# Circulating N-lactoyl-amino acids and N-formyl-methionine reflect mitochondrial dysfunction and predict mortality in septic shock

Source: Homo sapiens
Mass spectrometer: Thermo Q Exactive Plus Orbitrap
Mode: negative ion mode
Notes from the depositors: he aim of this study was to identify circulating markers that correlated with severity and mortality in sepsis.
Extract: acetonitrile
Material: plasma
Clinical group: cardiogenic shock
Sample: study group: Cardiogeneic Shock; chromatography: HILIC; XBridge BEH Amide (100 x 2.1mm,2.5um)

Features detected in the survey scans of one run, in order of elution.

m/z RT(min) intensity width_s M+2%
516.098 3.66 1.5e5 6 34
350.088 3.66 1.3e5 6 -
335.102 3.66 6.3e4 9 -
217.062 3.66 5.8e4 21 -
277.096 3.66 3.8e4 5 -
330.481 3.66 2.8e4 20 -
179.056 3.66 2.5e4 6 -
72.943 3.68 5.8e5 26 -
70.946 3.68 5.5e5 27 -
140.976 3.68 3.6e5 27 -
87.973 3.68 3.1e5 27 -
89.970 3.68 1.9e5 28 -
193.979 3.68 1.3e5 26 -
611.380 3.68 1.0e5 6 -
141.980 3.68 8.7e4 9 -
197.973 3.68 8.3e4 31 -
106.923 3.68 6.7e4 20 -
91.967 3.68 4.3e4 14 -
134.013 3.68 4.1e4 6 -
299.081 3.70 4.0e5 6 -
142.973 3.70 3.5e5 27 -
195.976 3.70 1.7e5 27 -
127.051 3.70 1.6e5 7 -
123.048 3.70 1.6e5 11 -
264.101 3.70 1.5e5 7 -
301.078 3.70 1.4e5 6 -
74.940 3.70 1.3e5 26 -
288.779 3.70 9.7e4 15 -
123.949 3.70 9.5e4 26 -
125.946 3.70 8.8e4 31 -
125.036 3.70 7.9e4 20 -
108.920 3.70 7.0e4 25 -
125.001 3.70 6.2e4 10 -
287.162 3.70 6.1e4 5 -
126.056 3.70 5.4e4 10 -
140.035 3.70 5.2e4 26 -
123.020 3.70 5.2e4 29 -
192.067 3.70 4.7e4 10 -
695.333 3.70 4.6e4 10 -
197.022 3.70 3.8e4 14 -
119.035 3.72 6.8e5 15 13
166.018 3.72 6.7e5 7 -
283.083 3.72 6.4e5 5 -
112.999 3.72 6.3e5 12 5
112.986 3.72 5.2e5 15 -
145.051 3.72 4.9e5 10 -
286.115 3.72 4.6e5 6 -
105.019 3.72 3.7e5 11 -
326.088 3.72 3.4e5 7 -
173.082 3.72 3.2e5 10 -
187.098 3.72 3.1e5 10 -
119.045 3.72 3.1e5 12 -
203.050 3.72 3.1e5 6 -
159.066 3.72 2.9e5 11 -
197.068 3.72 2.7e5 10 -
297.062 3.72 2.7e5 6 -
196.029 3.72 2.7e5 7 -
144.067 3.72 2.5e5 12 -
130.051 3.72 2.5e5 14 -
127.015 3.72 2.1e5 19 -
126.031 3.72 2.1e5 16 -
108.030 3.72 2.1e5 11 -
112.015 3.72 1.8e5 12 -
201.035 3.72 1.2e5 15 -
99.926 3.72 1.1e5 24 -
132.868 3.72 1.0e5 39 -
174.077 3.72 9.4e4 6 -
201.113 3.72 8.6e4 10 -
169.062 3.72 8.3e4 10 -
120.049 3.72 8.3e4 11 -
300.067 3.72 8.2e4 9 -
196.048 3.72 7.8e4 7 -
517.221 3.72 7.7e4 6 -
157.062 3.72 7.2e4 14 -
257.176 3.72 7.2e4 6 -
337.168 3.72 6.9e4 5 -
138.056 3.72 6.4e4 17 -
303.233 3.72 6.2e4 12 -
253.218 3.72 5.3e4 21 -
126.020 3.72 5.2e4 36 -
295.228 3.72 4.3e4 7 -
133.061 3.72 4.3e4 10 -
838.672 3.72 4.3e4 9 -
170.046 3.72 3.9e4 10 -
112.004 3.72 3.7e4 16 -
132.030 3.72 3.4e4 11 -
221.111 3.74 6.4e5 5 -
129.036 3.74 6.3e5 5 -
88.004 3.74 6.0e5 12 -
129.056 3.74 5.2e5 29 -
252.063 3.74 4.6e5 5 -
105.053 3.74 4.5e5 6 -
130.974 3.74 4.5e5 6 -
283.265 3.74 4.2e5 17 -
781.813 3.74 4.1e5 9 34
161.082 3.74 4.0e5 5 -
207.014 3.74 3.9e5 10 -
158.082 3.74 3.3e5 6 -
144.030 3.74 3.2e5 6 -
94.981 3.74 2.8e5 6 -
183.139 3.74 2.6e5 5 -
147.066 3.74 2.6e5 5 -
281.249 3.74 2.6e5 19 -
93.997 3.74 2.5e5 4 -
279.233 3.74 2.5e5 16 -
255.160 3.74 2.2e5 6 -
79.957 3.74 2.1e5 5 -
186.114 3.74 2.0e5 6 -
72.993 3.74 1.9e5 24 -
85.030 3.74 1.9e5 11 -
139.017 3.74 1.7e5 5 -
240.984 3.74 1.7e5 6 -
167.046 3.74 1.6e5 6 -
99.046 3.74 1.6e5 5 -
231.992 3.74 1.5e5 5 -
143.035 3.74 1.5e5 9 -
128.040 3.74 1.4e5 5 -
253.145 3.74 1.3e5 7 -
250.025 3.74 1.2e5 6 -
114.056 3.74 1.1e5 14 -
327.073 3.74 1.0e5 5 -
187.061 3.74 9.9e4 14 -
145.014 3.74 9.9e4 20 -
185.082 3.74 9.5e4 15 -
171.066 3.74 9.1e4 20 -
208.062 3.74 9.1e4 10 -
202.109 3.74 8.9e4 5 -
157.051 3.74 8.8e4 17 -
297.244 3.74 8.2e4 17 -
91.029 3.74 8.0e4 15 -
156.067 3.74 7.8e4 16 -
141.031 3.74 7.4e4 28 -
156.030 3.74 7.0e4 10 -
137.987 3.74 6.8e4 7 -
201.077 3.74 6.5e4 9 -
152.023 3.74 6.5e4 9 -
189.004 3.74 6.2e4 6 -
111.009 3.74 5.6e4 27 -
108.046 3.74 5.3e4 23 -
127.077 3.74 5.2e4 21 -
100.041 3.74 5.1e4 10 -
164.035 3.74 4.2e4 16 -
90.011 3.74 4.1e4 9 -
98.036 3.74 3.7e4 12 -
241.218 3.74 3.7e4 16 -
172.062 3.74 3.1e4 7 -
123.009 3.74 3.0e4 15 -
115.040 3.76 5.1e5 14 -
74.025 3.76 4.3e5 24 -
180.034 3.76 2.8e5 6 -
195.033 3.76 2.6e5 7 -
249.061 3.76 2.5e5 6 -
321.156 3.76 2.1e5 6 -
251.021 3.76 2.0e5 6 -
234.081 3.76 1.9e5 5 -
284.991 3.76 1.8e5 7 -
275.095 3.76 1.6e5 6 -
287.124 3.76 1.5e5 7 -
112.040 3.76 1.4e5 24 -
269.213 3.76 1.2e5 21 -
523.255 3.76 1.1e5 6 -
111.045 3.76 1.1e5 9 -
206.018 3.76 1.0e5 10 -
158.046 3.76 9.6e4 9 -
201.058 3.76 8.2e4 5 -
106.023 3.76 7.7e4 6 -
159.030 3.76 7.1e4 15 -
248.064 3.76 5.9e4 12 -
127.040 3.76 3.4e4 21 -
479.229 3.78 3.7e5 6 -
328.998 3.78 1.3e5 9 -
230.997 3.78 1.2e5 5 -
128.047 3.78 1.2e5 7 -
88.041 3.78 1.1e5 30 -
143.071 3.78 1.1e5 49 -
243.160 3.78 1.0e5 7 -
406.976 3.78 9.5e4 6 -
337.058 3.78 8.2e4 6 -
290.645 3.78 8.1e4 5 -
190.018 3.78 7.3e4 6 -
91.051 3.78 7.2e4 26 -
297.028 3.78 7.1e4 7 -
328.002 3.78 7.0e4 7 -
100.004 3.80 5.9e5 7 -
233.084 3.80 5.4e5 7 -
230.023 3.80 2.4e5 5 -
631.242 3.80 2.3e5 6 -
237.077 3.80 2.3e5 6 -
150.056 3.80 1.8e5 12 -
236.103 3.80 1.5e5 6 -
464.302 3.80 1.3e5 9 -
325.166 3.80 1.2e5 6 -
232.088 3.80 1.1e5 7 -
305.055 3.80 1.1e5 7 -
136.040 3.80 1.0e5 15 -
143.131 3.80 8.1e4 6 -
311.912 3.80 6.6e4 5 -
118.041 3.80 6.4e4 17 -
224.028 3.82 5.6e5 9 -
312.074 3.82 2.4e5 10 -
312.909 3.82 2.0e5 12 45
163.007 3.82 1.7e5 7 -
303.002 3.82 1.6e5 9 -
147.047 3.82 1.3e5 10 -
157.027 3.82 1.2e5 14 -
226.024 3.82 1.1e5 9 -
251.095 3.82 8.8e4 5 -
227.022 3.82 8.2e4 7 -
259.013 3.82 6.1e4 5 -
102.038 3.82 5.3e4 27 -
118.970 3.82 4.6e4 47 -
391.209 3.82 4.3e4 6 -
136.052 3.82 3.8e4 23 -
100.023 3.84 5.1e5 6 -
309.123 3.84 4.6e5 7 32
210.932 3.84 3.9e5 7 -
539.250 3.84 3.9e5 6 -
132.900 3.84 3.0e5 14 -
262.039 3.84 2.6e5 6 -
144.013 3.84 2.5e5 6 -
181.072 3.84 2.1e5 7 -
242.044 3.84 1.5e5 7 -
121.051 3.84 1.3e5 9 -
229.120 3.84 1.2e5 5 -
227.104 3.84 1.1e5 7 -
187.073 3.84 1.1e5 6 -
159.939 3.84 1.1e5 5 -
289.637 3.84 7.7e4 5 -
314.152 3.84 6.3e4 19 -
159.024 3.84 5.7e4 9 -
138.890 3.84 5.6e4 16 -
197.046 3.84 5.6e4 6 -
132.946 3.84 5.5e4 19 -
177.041 3.84 5.4e4 7 -
124.040 3.84 5.4e4 31 -
110.036 3.84 4.3e4 20 -
280.938 3.84 3.9e4 5 -
135.895 3.86 6.9e5 11 -
509.276 3.86 5.7e5 6 -
307.119 3.86 5.4e5 6 -
336.073 3.86 5.1e5 6 -
160.936 3.86 3.2e5 6 -
137.892 3.86 2.3e5 11 -
154.881 3.86 2.1e5 15 -
159.103 3.86 2.0e5 7 -
174.964 3.86 1.7e5 15 -
193.035 3.86 1.6e5 6 -
468.178 3.86 1.5e5 5 -
116.973 3.86 1.3e5 59 -
195.906 3.86 1.3e5 9 -
305.047 3.86 1.3e5 6 -
238.913 3.86 1.3e5 6 -
195.053 3.86 1.2e5 5 -
332.077 3.86 1.2e5 6 -
334.660 3.86 1.2e5 6 -
286.912 3.86 1.0e5 5 -
209.934 3.86 1.0e5 11 -
117.929 3.86 8.6e4 9 -
94.922 3.86 4.8e4 15 -
236.928 3.86 4.3e4 7 -
94.956 3.86 4.2e4 5 -
313.120 3.86 3.9e4 12 -
220.061 3.86 3.8e4 5 -
177.129 3.86 2.8e4 11 -
246.992 3.88 6.6e5 6 -
269.067 3.88 5.0e5 6 -
213.017 3.88 4.4e5 9 -
220.971 3.88 4.1e5 12 -
303.050 3.88 3.9e5 6 -
252.942 3.88 3.5e5 15 -
164.840 3.88 2.9e5 12 -
300.182 3.88 1.9e5 6 -
219.037 3.88 1.8e5 9 -
222.968 3.88 1.8e5 11 -
251.129 3.88 1.7e5 9 -
537.234 3.88 1.7e5 5 -
215.015 3.88 1.6e5 9 -
457.103 3.88 1.6e5 6 -
421.126 3.88 1.5e5 12 -
254.939 3.88 1.4e5 15 -
118.918 3.88 1.4e5 22 -
166.984 3.88 1.3e5 12 -
545.253 3.88 1.2e5 5 -
225.114 3.88 1.1e5 6 -
128.999 3.88 8.5e4 9 -
291.084 3.88 8.3e4 9 -
235.069 3.88 7.1e4 10 -
253.942 3.88 6.5e4 12 -
156.043 3.88 5.9e4 11 -
489.000 3.88 5.8e4 9 -
230.013 3.88 4.8e4 15 -
192.088 3.88 4.3e4 12 -
202.961 3.88 4.1e4 11 -
561.248 3.90 6.6e5 6 40
152.884 3.90 5.9e5 15 -
276.978 3.90 4.4e5 9 -
201.027 3.90 4.0e5 15 -
87.045 3.90 4.0e5 7 -
162.843 3.90 3.4e5 12 -
98.967 3.90 2.9e5 18 -
343.995 3.90 2.8e5 12 -
158.021 3.90 2.6e5 15 -
115.015 3.90 2.5e5 16 -
212.840 3.90 2.1e5 12 -
298.166 3.90 1.9e5 7 -
278.975 3.90 1.7e5 9 -
181.001 3.90 1.7e5 15 -
279.039 3.90 1.6e5 16 -
140.913 3.90 1.6e5 15 -
206.095 3.90 1.6e5 5 -
282.778 3.90 1.3e5 12 -
241.145 3.90 1.3e5 6 -
308.078 3.90 1.2e5 6 -
142.910 3.90 1.2e5 15 -
381.110 3.90 1.1e5 11 -
294.113 3.90 1.0e5 5 -
275.982 3.90 1.0e5 10 -
480.215 3.90 9.5e4 6 -
317.115 3.90 9.5e4 5 -
186.077 3.90 9.1e4 12 -
294.994 3.90 8.8e4 10 -
173.057 3.90 8.4e4 14 -
157.037 3.90 8.2e4 19 -
255.114 3.90 7.7e4 16 -
281.070 3.90 7.2e4 11 -
168.858 3.90 6.1e4 12 -
303.012 3.90 6.1e4 11 -
214.837 3.90 5.9e4 9 -
140.010 3.90 5.6e4 5 -
130.996 3.90 5.6e4 6 -
222.991 3.90 5.5e4 11 -
789.862 3.90 5.4e4 5 -
502.633 3.90 5.3e4 7 -
183.016 3.90 5.0e4 9 -
281.036 3.90 4.8e4 14 -
114.031 3.90 4.5e4 9 -
163.025 3.90 4.3e4 7 -
389.138 3.90 4.3e4 7 -
340.737 3.90 4.0e4 9 -
135.971 3.90 3.9e4 15 -
130.087 3.90 3.9e4 16 -
300.968 3.90 3.8e4 12 -
143.046 3.90 3.5e4 6 -
268.801 3.92 6.8e5 12 -
189.034 3.92 5.6e5 5 -
133.051 3.92 4.1e5 15 -
330.919 3.92 3.9e5 15 47
465.144 3.92 2.9e5 5 31
443.146 3.92 1.9e5 11 -
326.760 3.92 1.9e5 11 -
233.103 3.92 1.8e5 6 -
272.795 3.92 1.5e5 11 -
155.046 3.92 1.4e5 6 -
200.987 3.92 1.3e5 14 -
476.183 3.92 1.3e5 16 -
225.063 3.92 1.1e5 6 -
169.834 3.92 9.8e4 14 -
167.837 3.92 7.8e4 14 -
277.978 3.92 7.8e4 11 -
386.716 3.92 7.5e4 10 -
99.009 3.92 7.3e4 11 -
444.674 3.92 7.0e4 9 -
288.769 3.92 6.9e4 11 -
148.991 3.92 6.4e4 14 -
163.061 3.92 5.5e4 16 -
460.648 3.92 5.4e4 6 -
171.832 3.92 5.3e4 12 -
265.038 3.92 5.1e4 6 -
92.926 3.92 4.3e4 5 -
243.077 3.92 4.1e4 5 -
220.887 3.92 3.8e4 31 -
132.020 3.92 3.6e4 18 -
500.636 3.92 3.6e4 7 -
150.887 3.94 5.6e5 15 -
270.798 3.94 4.4e5 11 -
210.843 3.94 4.3e5 12 -
229.145 3.94 3.9e5 6 -
208.845 3.94 3.0e5 12 -
99.046 3.94 2.4e5 6 -
217.108 3.94 2.1e5 6 -
91.030 3.94 2.1e5 16 -
227.129 3.94 1.8e5 6 -
130.957 3.94 1.8e5 9 -
293.176 3.94 1.6e5 22 -
328.757 3.94 1.5e5 11 -
286.772 3.94 1.4e5 12 -
132.013 3.94 1.3e5 5 -
325.081 3.94 1.3e5 9 -
319.047 3.94 1.2e5 6 -
175.001 3.94 1.1e5 8 -
226.817 3.94 8.9e4 14 -
269.051 3.94 8.3e4 8 -
329.153 3.94 8.1e4 11 -
384.719 3.94 8.0e4 10 -
442.677 3.94 5.7e4 9 -
166.861 3.94 5.7e4 12 -
402.690 3.94 5.6e4 7 -
321.043 3.94 5.0e4 11 -
446.672 3.94 4.8e4 7 -
228.814 3.94 4.5e4 10 -
